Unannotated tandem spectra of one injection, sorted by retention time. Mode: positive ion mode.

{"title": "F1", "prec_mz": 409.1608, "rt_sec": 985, "peakList": [[409.1607, 1000], [409.1550, 604], [392.2850, 84], [351.1646, 84], [351.0005, 84], [348.9547, 84], [268.9948, 84], [244.9569, 84], [172.1098, 84], [149.0206, 84], [59.0684, 84]]}

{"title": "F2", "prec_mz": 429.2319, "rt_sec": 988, "peakList": [[429.2346, 1000], [59.0705, 108], [59.0618, 108]]}

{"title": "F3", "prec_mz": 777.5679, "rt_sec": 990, "peakList": [[778.0211, 155], [777.8950, 103], [777.8240, 103], [777.6901, 268], [777.6782, 206], [777.6152, 268], [777.6034, 268], [777.5718, 1000], [777.5640, 845], [777.5522, 794], [777.5443, 474], [777.5285, 371], [777.5167, 206], [777.4930, 320], [777.4655, 268], [777.2922, 103]]}

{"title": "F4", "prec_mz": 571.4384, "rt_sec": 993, "peakList": [[571.4417, 1000], [571.4316, 859], [563.4148, 211], [562.9119, 282]]}

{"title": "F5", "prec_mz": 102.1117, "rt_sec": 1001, "peakList": [[74.1016, 282], [74.0992, 397], [72.0856, 90], [60.0839, 1000], [60.0489, 779], [58.0674, 224]]}

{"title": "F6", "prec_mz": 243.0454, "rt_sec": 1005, "peakList": [[243.0478, 951], [184.9891, 299], [184.9853, 250], [183.9740, 152], [183.0246, 1000], [183.0208, 902], [183.0170, 701], [183.0132, 299], [165.9982, 201], [142.0094, 152], [141.9959, 348], [141.9909, 299], [113.0581, 152]]}

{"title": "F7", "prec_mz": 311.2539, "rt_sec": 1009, "peakList": [[311.2578, 1000], [311.2528, 831], [279.2286, 261], [261.2287, 154]]}

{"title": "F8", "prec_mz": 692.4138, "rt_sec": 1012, "peakList": [[692.4211, 866], [692.4063, 1000], [414.2730, 589], [414.2673, 366], [414.2587, 232], [413.2758, 277], [413.2643, 411], [413.2556, 179], [302.1378, 134], [301.1465, 232], [301.1342, 134]]}

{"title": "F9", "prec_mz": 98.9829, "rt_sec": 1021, "peakList": [[98.9806, 1000], [58.0746, 374], [58.0682, 241], [58.0628, 121], [55.0004, 121], [54.9962, 241], [54.9889, 374], [54.9847, 374]]}

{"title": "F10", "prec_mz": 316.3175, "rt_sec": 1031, "peakList": [[316.3160, 1000], [299.3004, 277], [299.2955, 500], [299.2906, 500], [299.2833, 277], [281.2486, 109], [272.0160, 109], [59.0630, 54]]}

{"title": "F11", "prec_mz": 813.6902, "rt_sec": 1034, "peakList": [[814.0815, 122], [814.0049, 122], [813.9485, 122], [813.8679, 122], [813.7228, 244], [813.7066, 378], [813.6985, 792], [813.6905, 1000], [813.6824, 708], [813.6663, 708], [813.6583, 792], [813.6341, 659], [813.6260, 537], [813.6180, 537], [813.6019, 329], [813.5736, 244], [813.5253, 122], [813.4769, 171]]}

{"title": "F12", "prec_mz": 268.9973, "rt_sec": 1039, "peakList": [[268.9973, 1000], [251.9701, 350], [187.0011, 222], [186.9972, 607], [186.9933, 521], [105.0277, 222], [104.9944, 171]]}

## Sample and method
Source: Homo sapiens
Preparation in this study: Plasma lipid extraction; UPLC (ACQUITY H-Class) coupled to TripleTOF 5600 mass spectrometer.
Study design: Plasma lipidomics of women with cervical intraepithelial neoplasia grades 1 and 2/3, cervical cancer, and healthy controls. The study asks how plasma lipids change along progression from normal to precancer to cancer.
Clinical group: cervical intraepithelial neoplasia grade 1
Material: plasma
Project: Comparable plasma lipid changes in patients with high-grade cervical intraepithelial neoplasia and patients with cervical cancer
